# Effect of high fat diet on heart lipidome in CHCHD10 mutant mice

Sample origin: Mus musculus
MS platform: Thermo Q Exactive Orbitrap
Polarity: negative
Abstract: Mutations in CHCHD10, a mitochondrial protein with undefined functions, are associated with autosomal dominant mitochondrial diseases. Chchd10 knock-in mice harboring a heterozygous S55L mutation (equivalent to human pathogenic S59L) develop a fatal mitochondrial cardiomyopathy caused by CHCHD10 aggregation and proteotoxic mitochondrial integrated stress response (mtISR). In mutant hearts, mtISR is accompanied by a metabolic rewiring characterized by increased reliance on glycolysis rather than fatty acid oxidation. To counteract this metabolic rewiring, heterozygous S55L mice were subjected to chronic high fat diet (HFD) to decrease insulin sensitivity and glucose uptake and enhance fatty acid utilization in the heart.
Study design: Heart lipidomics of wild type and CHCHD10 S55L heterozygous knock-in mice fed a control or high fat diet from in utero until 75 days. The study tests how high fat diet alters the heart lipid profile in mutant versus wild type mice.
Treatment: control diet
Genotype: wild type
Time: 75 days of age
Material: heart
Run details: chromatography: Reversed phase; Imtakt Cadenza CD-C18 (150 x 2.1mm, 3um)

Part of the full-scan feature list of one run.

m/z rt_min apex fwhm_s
1530.0507 17.38 1.1e6 6
797.6046 17.40 1.4e7 11
911.5658 17.40 4.5e6 11
878.5919 17.42 9.5e6 21
761.5823 17.42 2.1e6 11
848.5449 17.42 1.2e6 15
796.5982 17.44 8.0e5 13
887.5654 17.46 3.6e7 13
791.5385 17.46 2.4e6 15
810.5657 17.47 2.7e7 12
1223.7632 17.51 1.8e6 10
856.5959 17.53 9.9e5 22
848.5814 17.53 8.3e5 10
1207.7685 17.55 7.1e6 9
840.5764 17.55 6.4e6 9
866.5927 17.55 8.5e5 14
899.5657 17.57 3.3e6 9
714.5083 17.61 1.6e7 11
746.5689 17.63 1.4e6 11
1462.0285 17.63 1.2e6 8
814.5010 17.65 5.0e6 14
746.5137 17.67 4.2e8 10
1494.0327 17.67 1.8e7 9
580.4948 17.67 2.3e6 9
809.5081 17.67 1.2e6 13
597.4845 17.67 9.0e5 10
776.5223 17.69 1.1e7 10
1488.0422 17.69 1.4e6 9
747.5725 17.69 7.9e5 11
1584.0627 17.69 7.5e5 9
836.5449 17.70 2.4e7 14
740.5248 17.70 1.6e7 10
802.5371 17.70 9.6e5 7
1520.0479 17.72 8.8e6 9
1233.7823 17.74 7.7e5 10
772.5287 17.76 2.0e8 10
812.5448 17.76 7.1e6 11
918.5869 17.76 4.1e6 10
1546.0631 17.78 4.0e6 8
840.5162 17.78 3.0e6 10
812.5817 17.80 5.2e6 10
786.5652 17.82 4.9e6 8
848.5825 17.82 8.2e5 10
838.5968 17.84 5.6e6 9
761.5337 17.84 2.7e6 10
816.5780 17.84 2.4e6 10
1580.1051 17.86 2.0e6 8
854.5925 17.88 1.6e7 11
904.6070 17.88 3.0e6 10
818.5704 17.90 3.6e6 13
913.5816 17.90 3.5e6 11
878.5923 17.91 5.5e8 13
868.5643 17.91 4.7e6 14
219.6505 17.91 1.4e6 13
946.5795 17.93 4.8e6 17
895.5813 17.93 2.7e6 18
1598.1152 17.93 1.3e6 10
799.5486 17.93 1.2e6 13
1583.1190 17.95 8.2e5 16
764.5239 17.97 3.6e7 13
887.5650 17.97 9.2e6 13
798.5437 17.97 7.5e5 13
922.5810 18.03 1.8e6 11
1543.1454 18.03 1.0e6 9
776.5536 18.03 8.1e5 9
790.5394 18.05 5.3e7 10
709.5522 18.05 1.9e7 9
708.5458 18.07 1.2e6 10
788.5813 18.09 2.4e6 9
767.5397 18.09 1.3e6 18
858.5272 18.09 9.9e5 8
836.5812 18.11 6.9e6 10
1556.1061 18.11 1.1e6 8
752.5236 18.14 3.9e6 9
790.5044 18.14 1.2e6 7
814.5965 18.14 1.1e6 9
722.5136 18.16 7.2e7 9
1456.0751 18.16 1.6e6 7
894.5865 18.16 1.1e6 9
866.5927 18.16 9.1e5 10
838.5598 18.18 1.0e7 10
760.5290 18.18 3.2e6 11
846.5476 18.18 1.8e6 8
768.5314 18.18 1.2e6 9
778.5610 18.20 1.2e8 10
1482.0904 18.20 2.7e6 8
1512.1203 18.20 1.7e6 7
795.5503 18.20 1.6e6 11
718.5389 18.20 1.3e6 10
748.5289 18.22 5.3e7 10
863.5652 18.22 2.4e6 13
1538.1366 18.24 5.0e6 8
1253.0530 18.24 8.2e5 8
804.5765 18.26 3.0e8 11
1564.1527 18.26 8.9e6 8
592.5289 18.26 3.6e6 8
872.5630 18.26 3.3e6 10
565.5098 18.26 2.7e6 9
1508.1058 18.26 2.4e6 8
821.5663 18.26 1.6e6 11
1221.7841 18.26 1.3e6 9
796.5493 18.26 1.1e6 14
201.1466 18.26 7.8e5 10
775.5977 18.28 3.0e7 10
744.5544 18.28 2.5e6 13
1535.1815 18.28 1.5e6 7
643.5261 18.28 1.3e6 15
1279.0681 18.28 1.3e6 7
715.5726 18.28 7.7e5 10
575.5385 18.30 5.5e7 10
1590.1648 18.30 1.5e6 10
1588.1497 18.30 1.2e6 9
574.5324 18.32 3.9e6 9
529.5326 18.32 1.8e6 9
553.4950 18.32 7.6e5 9
1585.1947 18.34 1.1e6 7
854.5920 18.37 3.6e8 9
922.5799 18.37 3.3e6 9
844.5636 18.37 2.9e6 9
213.6507 18.37 9.0e5 9
794.5732 18.39 2.5e6 8
871.5815 18.39 2.0e6 11
839.6015 18.39 9.1e5 8
880.6070 18.41 2.8e7 10
1321.0795 18.43 1.8e6 6
1550.1153 18.45 2.8e6 8
902.5923 18.45 1.2e6 7
889.5819 18.45 1.0e6 11
698.5133 18.47 5.9e6 13
816.5549 18.47 5.9e6 11
801.6126 18.49 5.9e6 13
791.1230 18.49 1.0e6 6
860.5326 18.49 8.1e5 17
790.5399 18.51 8.5e8 11
1582.0850 18.51 4.0e7 9
760.5294 18.53 6.4e6 13
858.5266 18.55 5.6e6 16
853.5358 18.55 1.1e6 11
790.6591 18.55 1.0e6 9
788.5460 18.56 1.4e7 15
724.5296 18.58 4.2e6 11
1576.1321 18.62 7.3e6 9
775.5500 18.64 9.7e6 18
838.5971 18.64 2.4e6 10
830.5924 18.66 1.6e8 10
862.5967 18.66 5.8e6 10
770.5691 18.66 1.5e6 10
820.5632 18.66 1.4e6 11
736.5302 18.66 7.6e5 10
898.5798 18.68 2.7e6 11
847.5821 18.68 1.4e6 11
892.6080 18.72 4.5e6 10
1534.1214 18.72 9.2e5 7
748.5292 18.74 3.7e7 9
778.5374 18.74 1.2e6 8
816.5169 18.76 1.0e6 7
690.5084 18.77 1.5e6 9
774.5446 18.79 9.7e6 10
1261.8153 18.79 9.2e5 8
868.6066 18.79 7.8e5 12
716.5242 18.81 1.3e7 10
1552.1325 18.81 1.1e6 8
1183.7203 18.81 9.5e5 10
906.6236 18.83 4.8e6 9
1251.7948 18.83 1.6e6 9
801.5659 18.83 1.2e6 9
1516.0753 18.83 8.0e5 6
1558.0839 18.85 2.1e6 13
1484.0707 18.85 7.8e5 8
835.5310 18.87 2.5e6 17
864.6126 18.87 2.1e6 13
840.6115 18.87 1.4e6 14
1534.0852 18.89 1.9e7 9
766.5399 18.91 4.5e8 13
1235.8002 18.91 3.6e6 10
829.5351 18.91 9.2e5 16
880.6076 18.95 8.7e7 11
793.5575 18.95 9.7e6 10
834.5277 18.95 4.9e6 17
1560.0951 18.95 1.9e6 13
736.5303 18.95 1.4e6 11
777.6105 18.95 1.0e6 11
870.5776 18.95 9.3e5 11
1578.1467 18.97 1.4e6 9
948.5944 18.97 1.0e6 15
762.5698 18.99 2.2e6 10
856.6076 19.00 2.6e7 10
924.5959 19.00 7.5e5 13
818.5929 19.02 5.1e6 11
1233.7350 19.06 1.1e7 14
788.5812 19.06 6.2e6 10
789.6135 19.06 5.3e6 9
838.5968 19.06 3.1e6 9
868.6075 19.08 3.3e6 8
810.5272 19.12 1.4e6 11
742.5401 19.16 6.5e7 10
800.5599 19.16 8.1e6 10
572.4819 19.16 1.8e6 10
582.5105 19.18 3.2e7 8
599.5008 19.18 8.7e6 11
804.5516 19.20 7.3e6 9
764.5828 19.20 3.8e6 11
1518.0902 19.20 3.6e6 9
536.5036 19.20 1.1e6 8
774.5449 19.22 3.9e8 10
750.5449 19.22 2.3e7 10
1550.0953 19.22 1.3e7 8
790.5957 19.22 6.9e6 11
842.5322 19.22 5.9e6 13
815.6291 19.22 3.2e6 10
780.5541 19.22 2.9e6 14
1526.0950 19.22 1.7e6 8
1312.0554 19.22 1.3e6 8
1542.0904 19.22 1.3e6 13
837.5399 19.22 1.0e6 13
650.4981 19.22 9.3e5 9
1259.7515 19.22 7.6e5 18
625.5163 19.31 3.4e6 9
840.6131 19.31 1.4e6 9
598.4979 19.31 7.6e5 8
844.6081 19.33 1.5e6 10
882.6232 19.35 2.5e7 9
608.5263 19.35 8.7e6 9
1159.7199 19.37 4.8e6 10
818.5698 19.37 3.1e6 10
1209.7353 19.37 2.3e6 9
906.6239 19.37 2.0e6 10
1568.1050 19.37 2.0e6 8
856.6075 19.39 6.8e6 12
792.5553 19.43 2.2e8 12
1586.1156 19.43 5.0e6 9
860.5429 19.46 4.7e6 12
1249.8154 19.46 1.9e6 8
855.5509 19.46 8.8e5 12
768.5552 19.48 1.2e7 10
804.5799 19.48 9.1e5 20
1207.7167 19.54 1.6e6 10
674.5131 19.54 1.3e6 9
1544.1045 19.54 9.1e5 7
1185.7352 19.56 8.0e7 9
780.5550 19.56 4.7e6 9
818.5322 19.56 1.7e6 9
894.6236 19.56 8.3e5 8
750.5447 19.58 7.5e7 9
700.5290 19.58 8.8e6 9
962.6785 19.58 1.3e6 9
806.5923 19.62 3.0e7 9
777.5638 19.62 1.0e7 18
1538.1526 19.62 1.9e6 10
900.5954 19.66 3.0e6 14
832.6079 19.68 1.6e8 12
822.5797 19.68 1.7e6 13
772.5848 19.68 1.2e6 12
849.5970 19.69 1.7e6 16
908.6393 19.69 7.7e5 14
1591.2377 19.71 1.3e6 8
803.6291 19.73 5.1e7 10
584.5264 19.73 9.7e5 10
871.6158 19.75 1.4e6 12
743.6031 19.75 1.2e6 10
820.6195 19.75 1.0e6 13
855.6597 19.77 7.9e6 12
1235.7501 19.77 3.5e6 23
842.5911 19.77 1.6e6 14
794.5709 19.81 2.7e7 10
858.6232 19.81 1.3e7 13
1211.7511 19.81 7.8e6 12
753.5635 19.81 2.2e6 10
816.5774 19.81 7.7e5 16
818.5707 19.83 3.6e6 9
788.5611 19.83 2.5e6 9
862.5581 19.83 9.1e5 12
726.5449 19.85 2.2e7 9
829.6448 19.85 1.5e7 10
768.5551 19.85 5.3e6 10
779.5794 19.85 1.5e6 9
596.5262 19.87 1.9e6 9
1237.7587 19.87 1.3e6 25
794.5347 19.87 8.8e5 9
613.5162 19.87 8.2e5 10
897.6331 19.87 7.5e5 14
581.5266 19.89 5.5e7 9
598.5166 19.91 1.9e7 10
571.4979 19.91 4.3e6 10
649.5141 19.91 1.7e6 10
1263.8321 19.96 1.6e6 9
802.5767 19.96 1.4e6 10
806.5673 20.00 1.7e6 8
844.5478 20.02 1.5e6 8
622.5421 20.02 7.9e5 9
776.5605 20.04 2.5e7 9
718.5400 20.06 5.2e6 9
812.5434 20.10 1.8e6 11
744.5558 20.12 2.9e7 9
752.5603 20.14 2.7e6 12
1161.7365 20.14 1.7e6 19
875.6867 20.16 1.0e6 9
764.5603 20.18 8.0e5 11
846.6240 20.20 3.1e6 12
770.5714 20.22 2.6e6 21
884.6395 20.22 1.9e6 11
805.6443 20.22 1.0e6 9
1187.7512 20.30 2.8e7 20
817.6449 20.30 2.1e7 9
1209.7331 20.30 2.1e6 19
885.6369 20.30 1.8e6 12
834.6384 20.30 9.1e5 11
828.5918 20.31 5.9e6 9
802.5765 20.39 5.0e7 10
778.5765 20.41 1.6e7 9
843.6603 20.41 5.9e6 12
1213.7670 20.41 3.7e6 22
870.5638 20.41 2.9e6 12
792.6137 20.41 1.8e6 10
846.5639 20.41 8.7e5 12
610.5422 20.49 3.2e7 9
627.5322 20.49 1.9e7 9
678.5297 20.49 1.0e6 9
564.5354 20.49 7.5e5 9
600.5137 20.51 7.0e6 9
820.5868 20.53 8.1e5 9
780.5881 20.59 2.9e6 16
636.5578 20.61 1.8e7 10
653.5480 20.61 1.2e7 9
626.5292 20.61 3.9e6 9
805.5955 20.61 2.4e6 15
796.5869 20.61 9.7e5 9
990.7110 20.64 1.5e6 9
860.6395 20.66 7.8e6 10
702.5450 20.68 2.4e6 10
857.6760 20.72 4.6e7 9
778.5764 20.72 1.6e7 9
728.5607 20.72 5.7e6 10
834.6241 20.72 3.2e6 9
925.6638 20.72 3.0e6 10
874.6657 20.72 2.3e6 10
847.6471 20.72 1.1e6 10
797.6485 20.72 9.2e5 9
846.5642 20.72 8.8e5 10
1189.7673 20.74 4.6e6 21
831.6611 20.82 6.3e7 10
821.6326 20.82 1.5e6 13
771.6340 20.82 1.2e6 10
844.6082 20.82 1.0e6 14
899.6480 20.84 4.1e6 13
848.6504 20.84 3.3e6 13
730.5727 20.88 8.4e5 21
754.5767 20.92 4.1e6 9
1215.7832 20.94 8.8e5 23
624.5579 21.03 4.8e6 9
641.5481 21.03 3.8e6 8
614.5290 21.03 1.2e6 8
772.5872 21.05 3.4e6 11
804.5926 21.05 2.5e6 9
746.5716 21.09 1.6e6 9
609.5583 21.13 3.9e7 9
626.5481 21.13 2.3e7 9
599.5299 21.13 5.8e6 9
677.5457 21.13 1.8e6 12
859.6911 21.13 1.7e6 9
650.5735 21.15 4.7e6 9
667.5638 21.15 2.7e6 11
640.5447 21.15 9.9e5 9
854.6738 21.15 8.5e5 9
871.6955 21.17 7.5e5 11
833.6758 21.23 1.4e6 11
828.6590 21.27 1.5e6 9
845.6770 21.29 2.4e7 11
913.6644 21.29 2.7e6 11
862.6665 21.29 2.4e6 12
835.6491 21.29 9.4e5 12
806.6089 21.35 1.8e6 10
638.5737 21.53 4.1e7 9
655.5637 21.53 2.0e7 11
628.5451 21.53 7.6e6 9
592.5661 21.53 9.3e5 9
690.6046 21.55 7.0e6 11
707.5945 21.55 3.5e6 11
680.5760 21.55 1.4e6 9
706.5610 21.55 1.1e6 9
756.5919 21.58 1.5e6 12
654.5606 21.60 3.5e6 11
730.5765 21.60 1.0e6 9
664.5892 21.62 1.8e7 11
681.5792 21.62 9.7e6 11
872.6395 21.64 8.5e5 11
842.6738 21.66 8.8e5 7
1007.7332 21.66 7.4e5 8
859.6921 21.68 3.2e7 9
876.6817 21.68 3.3e6 11
927.6798 21.68 3.1e6 9
849.6636 21.68 1.3e6 12
944.6691 21.68 7.5e5 12
652.5897 21.92 1.3e7 8
669.5797 21.92 8.3e6 8
642.5609 21.92 3.0e6 8
678.6048 21.98 7.9e6 8
695.5950 21.98 4.8e6 9
668.5765 21.98 1.7e6 9
856.6896 22.00 1.2e6 9
